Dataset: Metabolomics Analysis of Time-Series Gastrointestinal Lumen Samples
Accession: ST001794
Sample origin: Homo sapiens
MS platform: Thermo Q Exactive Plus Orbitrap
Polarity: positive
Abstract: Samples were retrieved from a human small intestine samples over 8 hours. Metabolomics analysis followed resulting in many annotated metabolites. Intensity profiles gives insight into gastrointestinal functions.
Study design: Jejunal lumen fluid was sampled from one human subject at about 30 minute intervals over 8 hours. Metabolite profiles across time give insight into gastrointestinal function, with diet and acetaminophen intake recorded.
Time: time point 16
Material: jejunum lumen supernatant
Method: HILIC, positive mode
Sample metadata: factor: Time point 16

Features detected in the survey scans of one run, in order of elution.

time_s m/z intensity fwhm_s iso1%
259 88.0759 3.0e6 4 -
264 88.0759 2.9e6 2 -
265 83.0605 5.6e6 5 -
267 302.2334 4.8e6 10 16
268 466.2997 5.8e6 5 28
268 83.0606 5.8e6 5 -
268 501.3369 5.1e6 5 31
268 204.1025 7.7e6 5 14
268 158.0274 6.6e6 14 -
268 484.3104 3.0e6 4 27
268 237.0699 2.9e6 6 14
273 386.2910 6.2e6 8 24
275 432.3118 3.0e7 6 28
275 495.3803 8.5e6 7 30
275 83.0605 5.9e6 7 -
275 414.3012 5.3e6 6 26
277 358.2596 7.3e6 6 18
277 466.2997 5.3e6 4 28
277 501.3368 5.0e6 4 29
277 484.3103 2.8e6 4 26
278 118.0654 2.8e6 7 -
281 158.0274 6.5e6 8 -
281 206.0515 4.3e6 9 -
281 83.0605 6.4e6 7 -
282 207.0592 7.1e7 6 10
282 225.0698 5.4e6 7 12
282 69.0449 2.8e6 2 4
283 88.0759 3.1e6 9 -
284 94.0653 9.6e6 1 -
284 158.0274 7.4e6 24 -
285 118.0654 2.7e6 4 -
286 291.2365 9.1e6 5 15
287 94.0653 1.2e8 2 7
288 74.0966 1.6e7 4 5
288 358.2596 3.7e6 5 20
290 286.2748 2.8e6 3 18
292 469.3553 5.5e6 6 -
293 432.3118 5.8e8 6 29
293 467.3490 1.1e8 6 29
293 105.0701 3.9e6 6 -
293 339.2690 3.9e6 5 -
294 414.3012 3.9e8 6 29
294 508.3756 2.8e7 12 -
294 899.6378 1.6e7 11 -
294 108.0756 5.9e6 7 -
294 91.0544 5.8e6 5 -
294 108.0780 4.4e6 6 -
294 103.5730 3.9e6 6 -
294 103.5753 2.7e6 5 -
295 509.3790 8.5e6 12 -
295 118.0654 3.7e6 18 9
297 100.0759 7.1e6 4 -
297 448.3071 4.2e6 4 30
298 112.5782 8.9e6 5 -
298 91.0544 4.2e6 5 -
299 450.3223 8.3e8 5 29
299 112.5807 6.2e6 5 -
301 308.1864 6.4e6 3 18
303 100.0760 8.0e6 4 -
303 495.3803 6.3e6 16 32
303 207.0592 5.9e6 5 11
303 379.2963 3.4e6 5 26
304 88.0759 3.0e6 7 -
304 114.0664 1.3e8 1 -
304 563.3816 1.9e7 4 30
304 100.0759 8.2e6 7 -
304 122.0967 6.4e6 5 -
306 114.0664 4.8e8 2 0
306 227.1256 5.1e7 3 8
306 115.0697 2.0e7 4 2
306 83.0605 6.2e6 8 6
306 115.0634 5.3e6 3 5
306 118.0653 2.9e6 3 -
306 117.0852 1.4e8 2 4
306 230.1445 2.8e7 3 9
306 233.1633 4.4e6 3 9
307 210.0766 3.6e6 5 13
307 141.0007 2.7e6 34 -
307 122.0967 6.2e6 13 12
307 566.4003 3.8e6 5 34
309 83.0605 5.8e6 1 -
309 118.0653 3.0e6 2 -
310 508.3638 1.2e7 3 31
310 490.3538 3.5e6 3 36
310 525.3910 8.4e6 3 35
310 158.0274 7.6e6 3 -
310 472.3432 5.7e6 3 30
310 553.4225 4.2e6 3 34
311 124.0760 6.6e6 2 -
312 194.1181 2.0e7 4 12
312 83.0605 5.9e6 13 -
313 498.2896 2.5e7 3 30
313 158.0274 7.7e6 2 -
313 117.0853 3.7e6 3 -
313 465.3334 3.4e6 4 24
314 88.0759 3.0e6 8 -
315 495.3804 6.2e6 13 35
316 100.0759 8.3e6 11 -
320 113.1637 7.3e7 4 4
321 482.2946 9.1e6 3 29
321 464.2841 6.6e6 3 30
321 104.1072 2.7e8 4 0
321 416.3169 7.9e7 3 29
321 105.1105 1.4e7 4 3
321 88.0759 3.0e6 7 -
322 232.0975 3.6e6 3 13
322 108.1323 5.0e6 4 5
323 158.0274 7.4e6 24 -
323 122.0967 5.1e6 11 -
323 104.1100 2.7e6 5 -
323 531.3475 2.6e6 2 31
323 514.3209 3.4e6 3 30
324 243.1346 7.5e6 5 11
325 137.0462 3.6e6 2 5
325 100.0759 8.0e6 11 -
325 88.0759 3.0e6 6 5
326 568.3413 8.1e6 3 33
326 506.3488 4.2e6 3 29
326 118.0654 3.0e6 17 -
327 544.3412 1.8e7 3 32
327 546.3570 1.0e7 2 30
328 522.3568 2.0e7 3 28
329 72.0810 4.5e6 3 4
329 542.3255 2.7e6 3 34
330 83.0605 3.8e6 3 -
330 520.3412 1.8e7 2 29
331 496.3410 8.7e6 3 28
331 595.3506 8.5e6 6 38
332 517.3318 2.8e8 3 29
332 464.2840 2.3e8 3 29
332 482.2946 1.2e8 3 31
332 129.3304 2.9e6 3 -
332 500.3052 2.2e8 3 30
332 503.3052 2.7e6 3 24
333 591.3193 6.5e6 4 36
333 118.0654 3.0e6 8 -
333 524.3724 2.7e7 2 29
333 593.3351 5.5e6 4 38
333 544.3412 3.2e6 3 22
334 122.0967 3.5e6 2 -
334 522.3567 3.0e7 2 30
334 741.2784 4.3e6 3 48
334 166.0728 3.7e6 3 7
335 448.3069 3.5e6 3 27
335 510.3567 3.9e7 2 26
335 138.0917 3.7e6 3 9
336 520.3410 2.0e7 2 27
337 465.2509 4.5e6 3 25
337 88.0759 2.9e6 3 -
337 496.3409 3.3e8 2 27
337 124.0827 3.7e6 1 -
337 83.0606 3.1e6 14 -
338 122.0967 3.7e6 10 -
339 494.3254 1.3e7 3 26
339 379.2964 3.5e6 2 23
339 575.3739 6.2e7 2 34
339 558.3473 1.1e7 2 36
339 540.3367 1.0e7 2 36
339 522.3260 9.5e6 2 32
339 504.3153 6.5e6 2 31
339 482.3255 4.2e6 2 24
339 218.0816 3.5e6 3 13
339 85.1324 2.7e7 4 2
339 603.4056 2.9e6 3 30
340 478.2940 1.3e7 2 25
340 526.2660 4.3e6 2 31
340 306.2799 3.0e6 2 25
341 468.3096 5.5e6 2 25
342 279.1711 1.3e7 3 16
342 76.0759 6.6e6 3 3
343 88.0759 2.8e6 9 -
344 118.0654 2.9e6 6 -
344 556.3319 7.3e6 2 32
345 464.3018 8.3e6 5 29
345 110.0603 3.2e7 4 7
346 481.3281 3.1e6 3 30
347 279.1712 2.0e7 2 15
347 118.0654 2.7e6 2 -
347 122.0967 3.3e6 21 -
348 88.0759 2.7e6 3 -
349 466.2999 9.4e6 2 28
349 581.2942 6.8e6 2 29
349 501.3370 3.4e6 2 28
350 475.2927 8.9e6 3 26
351 88.0759 3.3e6 2 5
352 466.2943 3.7e6 2 -
353 130.0978 6.2e6 3 5
354 554.3927 3.4e6 2 30
354 500.2866 3.3e6 3 24
355 298.1154 3.9e6 3 12
355 344.2553 1.2e7 3 18
358 220.1198 5.3e6 3 10
360 466.3174 7.3e6 2 27
361 696.4180 1.7e7 2 38
361 355.2851 8.2e6 2 21
361 263.2376 2.8e6 2 16
363 88.0759 2.8e6 8 -
363 118.0654 2.7e6 13 -
365 265.1191 1.2e7 3 14
365 310.1770 4.3e6 3 17
365 430.2963 4.2e6 3 29
365 528.2639 2.9e6 3 27
365 370.1506 4.0e6 2 16
365 696.4183 3.7e6 2 37
367 160.1336 6.5e6 1 13
367 112.0508 3.6e6 3 5
368 160.1336 1.1e7 2 8
368 88.0759 2.7e6 8 -
369 547.3427 2.7e6 3 28
370 318.1821 1.3e7 3 18
370 533.3269 3.1e6 2 31
370 74.0966 2.9e6 5 -
373 245.1866 3.6e7 4 13
374 265.1554 8.6e6 3 15
374 74.0966 3.1e6 4 -
374 88.0759 2.6e6 5 -
374 710.4965 6.5e6 2 43
374 140.0709 2.9e6 2 10
374 730.4653 2.8e6 2 47
375 524.3705 2.9e7 2 32
375 510.3547 6.9e6 2 26
376 448.3068 2.5e8 4 29
376 430.2961 1.9e8 4 29
376 412.2855 6.6e7 4 29
376 128.0623 4.5e6 4 12
376 337.2534 3.8e6 4 28
376 466.3174 8.4e8 4 30
376 483.3439 2.7e8 4 28
376 116.5769 9.1e6 4 -
376 116.5795 6.1e6 4 -
376 91.0544 4.1e6 3 5
376 105.0701 3.5e6 4 -
376 141.0702 3.1e6 3 -
376 142.0781 2.7e6 3 -
377 480.2789 2.3e7 3 29
377 462.2684 1.4e7 3 33
378 533.3268 2.1e8 3 30
378 516.3002 3.6e7 3 29
378 498.2895 3.5e7 3 32
380 118.0654 2.8e6 10 -
381 140.0901 1.8e8 2 7
381 279.1712 4.3e6 3 16
381 744.4812 2.7e6 3 46
382 511.3756 1.0e7 11 32
383 547.3061 8.4e6 3 31
383 414.3013 1.2e7 3 29
384 432.3120 1.9e7 3 30
384 481.3283 2.7e6 3 25
385 166.0867 1.1e7 3 9
386 759.2890 7.6e6 3 46
388 263.1432 3.0e6 3 12
388 597.2891 4.3e6 2 30
390 74.0966 5.6e6 11 -
391 313.0862 2.8e6 3 12
392 358.1441 3.0e6 3 15
393 526.3154 5.8e6 2 24
395 74.0966 7.1e6 5 -
395 304.1664 3.9e6 3 18
397 88.0759 2.7e6 9 -
398 576.3408 3.9e6 3 34
400 74.0966 9.1e6 4 -
401 464.1927 1.1e7 2 25
402 74.0966 9.8e6 3 5
407 265.1555 3.6e6 2 15
407 231.1710 9.9e6 4 12
408 74.0966 1.5e7 4 5
411 162.0554 4.3e6 3 9
411 354.1194 3.8e6 2 18
411 513.3007 2.7e6 2 28
412 74.0966 1.4e7 2 -
412 295.1661 4.0e6 2 15
416 450.1770 8.9e6 2 23
416 399.1772 3.1e6 2 22
417 74.0966 2.0e7 2 5
417 352.1624 3.5e6 2 16
417 111.0919 5.3e6 43 -
418 205.0977 3.6e7 3 12
418 188.0711 1.7e7 3 12
419 213.1481 1.1e7 2 11
419 131.1182 7.0e6 1 7
419 212.1418 3.9e6 2 -
419 195.1152 3.2e6 2 -
420 166.0867 9.0e7 2 10
420 120.0811 2.7e7 2 10
420 174.1370 2.2e7 3 9
420 380.2190 7.1e6 2 20
421 128.1313 3.6e6 2 9
422 74.0966 2.6e7 2 4
423 152.0710 3.0e6 2 9
424 74.0966 3.2e7 9 -
425 122.9248 3.2e6 4 -
427 132.1022 6.0e7 3 0
427 86.0966 1.8e7 3 6
427 133.1056 4.0e6 3 3
427 208.0142 2.9e6 3 7
428 142.1651 2.4e7 3 7
428 96.1594 6.9e6 3 5
432 74.0966 3.6e7 5 -
432 229.1553 5.3e6 3 13
433 74.0966 3.5e7 2 -
436 74.0966 3.8e7 2 -
436 207.1424 2.8e7 3 10
436 204.1237 1.1e7 3 10
437 118.0865 3.6e7 2 -
437 127.1430 1.1e8 2 8
438 74.0966 3.8e7 3 -
438 132.1022 2.8e7 3 5
438 86.0966 1.2e7 3 6
439 142.1651 1.6e7 3 7
439 96.1594 6.4e6 2 5
442 74.0966 4.3e7 3 -
442 144.1023 5.5e6 3 8
445 118.0865 3.5e6 2 -
447 74.0966 4.6e7 2 5
447 118.0865 3.6e6 3 -
449 74.0966 4.2e7 2 -
450 74.0966 4.6e7 3 -
450 139.1233 2.9e6 34 -
451 118.0865 3.6e6 2 -
452 138.0553 3.8e7 2 8
453 74.0966 4.2e7 2 -
453 158.1090 3.2e6 3 5
456 74.0966 4.5e7 8 5
459 74.0966 4.9e7 5 -
460 118.0865 5.4e6 10 -
461 293.0574 2.8e7 2 12
461 271.0754 2.7e7 3 12
462 74.0966 4.7e7 3 -
464 74.0966 4.9e7 4 -
470 90.9769 2.0e7 2 -
470 123.1148 5.8e6 4 -
470 118.0865 4.7e6 5 -
470 158.9645 6.9e6 2 -
470 126.1368 6.4e6 4 6
470 80.1312 3.5e6 4 6
470 165.1317 4.3e7 8 7
471 74.0966 3.6e7 4 -
471 90.9769 2.3e7 1 1
471 64.0161 3.0e6 4 -
471 158.9645 8.4e6 3 3
471 126.1368 6.3e6 5 -
472 226.9521 2.8e7 6 3
472 90.9769 2.6e7 3 1
472 236.0723 5.3e6 6 11
472 362.9273 3.8e6 6 7
472 294.9398 3.4e6 5 5
472 430.9148 2.9e6 7 7
473 118.0865 4.0e6 3 -
475 277.0902 3.7e6 4 11
476 113.1076 5.2e6 17 -
479 70.0653 2.9e6 4 5
479 74.0966 6.1e7 2 5
479 217.0688 1.2e7 3 6
479 141.0662 4.0e6 3 8
480 113.1076 6.0e6 16 7
480 479.1384 3.2e6 2 19
480 111.0920 5.4e6 30 -
480 139.1234 5.3e6 41 -
480 74.0966 5.8e7 5 -
482 219.1345 3.5e6 3 10
482 213.1241 8.7e6 4 10
482 187.1082 3.5e6 2 9
484 74.0966 5.1e7 1 -
485 74.0966 5.2e7 1 -
486 74.0966 5.3e7 2 -
487 258.1093 4.5e6 2 9
487 276.1563 2.9e6 3 10
489 74.0966 4.8e7 3 -
490 265.1224 3.2e6 5 12
490 74.0966 4.6e7 2 -
491 74.0966 4.8e7 4 -
491 135.0959 4.4e7 2 5
492 266.1660 3.6e6 2 7
492 132.0771 6.0e7 3 0
492 246.1456 5.3e6 3 11
493 94.0803 1.1e7 3 3
493 93.0741 8.8e6 3 4
493 90.0552 6.1e6 3 3
493 205.1189 3.4e6 2 7
494 254.1119 9.0e6 2 9
495 232.1298 6.5e6 3 11
495 266.1606 3.4e6 3 11
495 74.0966 4.4e7 3 -
496 113.1076 4.3e6 7 -
496 269.1616 1.5e7 4 13
497 247.1296 3.2e6 3 11
497 74.0966 4.0e7 5 -
500 129.0661 1.1e7 2 6
502 113.1076 4.1e6 7 -
502 111.0920 3.8e6 67 -
502 139.1234 3.0e6 3 -
503 120.0659 5.6e6 3 5
503 125.0973 3.0e6 3 4
504 173.0926 3.4e6 2 6
505 74.0966 3.1e7 3 -
507 333.1778 5.4e6 3 14
507 355.1598 3.6e6 3 17
508 161.0925 4.4e6 3 6
508 273.1089 4.6e6 3 10
509 74.0966 3.1e7 2 -
